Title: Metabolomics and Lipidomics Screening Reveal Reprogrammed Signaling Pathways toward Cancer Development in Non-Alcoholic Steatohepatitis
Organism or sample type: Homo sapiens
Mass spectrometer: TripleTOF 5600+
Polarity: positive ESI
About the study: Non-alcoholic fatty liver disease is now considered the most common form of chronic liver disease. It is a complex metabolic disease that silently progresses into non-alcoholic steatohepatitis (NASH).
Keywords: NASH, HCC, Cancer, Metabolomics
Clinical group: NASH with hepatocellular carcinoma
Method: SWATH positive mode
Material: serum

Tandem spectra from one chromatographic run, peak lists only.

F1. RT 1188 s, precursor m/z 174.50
MZ, Relative intensity %
102.093, 20
107.050, 17
121.028, 18
131.086, 19
135.046, 27
149.025, 59
150.025, 20
158.155, 100
159.161, 16
172.115, 14

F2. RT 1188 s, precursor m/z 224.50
MZ, Relative intensity %
91.053, 16
93.069, 22
145.101, 23
149.024, 100
159.065, 22
205.158, 91
206.162, 16
207.167, 16
217.105, 18
220.181, 32

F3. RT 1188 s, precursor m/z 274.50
MZ, Relative intensity %
57.069, 4
74.096, 5
121.027, 4
149.023, 100
150.025, 9
205.085, 6
256.300, 6

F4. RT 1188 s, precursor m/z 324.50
MZ, Relative intensity %
112.893, 31
147.080, 43
281.249, 37
300.354, 100
301.138, 70
304.298, 86
310.312, 28
312.326, 27
317.113, 58
321.232, 43

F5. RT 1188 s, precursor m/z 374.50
MZ, Relative intensity %
149.023, 100
227.128, 31
319.264, 28
331.264, 41
349.278, 27
350.290, 27
355.074, 31
355.230, 27
358.363, 53
371.315, 30

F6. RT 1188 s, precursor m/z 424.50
MZ, Relative intensity %
221.151, 52
271.153, 100
387.322, 62
389.341, 90
391.310, 68
397.299, 84
405.333, 54
413.346, 56
414.326, 66
419.315, 75

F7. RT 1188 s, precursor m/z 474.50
MZ, Relative intensity %
223.168, 64
341.018, 51
431.352, 56
441.321, 66
445.329, 76
447.345, 69
449.360, 58
458.346, 53
463.342, 85
465.352, 100

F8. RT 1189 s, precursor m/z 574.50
MZ, Relative intensity %
519.400, 26
550.382, 34
550.622, 63
551.391, 45
561.319, 24
562.329, 76
563.326, 36
567.332, 100
568.336, 34
571.344, 26

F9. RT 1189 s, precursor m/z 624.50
MZ, Relative intensity %
355.072, 55
605.407, 25
610.186, 98
611.187, 64
611.360, 100
612.184, 34
612.351, 36
613.349, 29
616.177, 47
617.400, 38

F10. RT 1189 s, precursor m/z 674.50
MZ, Relative intensity %
184.073, 95
655.379, 48
656.494, 100
657.496, 41
661.413, 23
662.424, 17
663.409, 21
664.435, 17
666.468, 32
667.463, 17

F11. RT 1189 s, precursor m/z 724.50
MZ, Relative intensity %
184.072, 70
701.419, 7
701.563, 7
703.572, 100
704.572, 45
705.576, 14
708.488, 7
713.487, 14
714.498, 7
722.499, 12

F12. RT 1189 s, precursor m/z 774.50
MZ, Relative intensity %
184.072, 77
753.473, 97
756.531, 66
758.219, 100
758.552, 58
759.213, 63
763.445, 58
766.527, 88
767.533, 73
771.476, 57
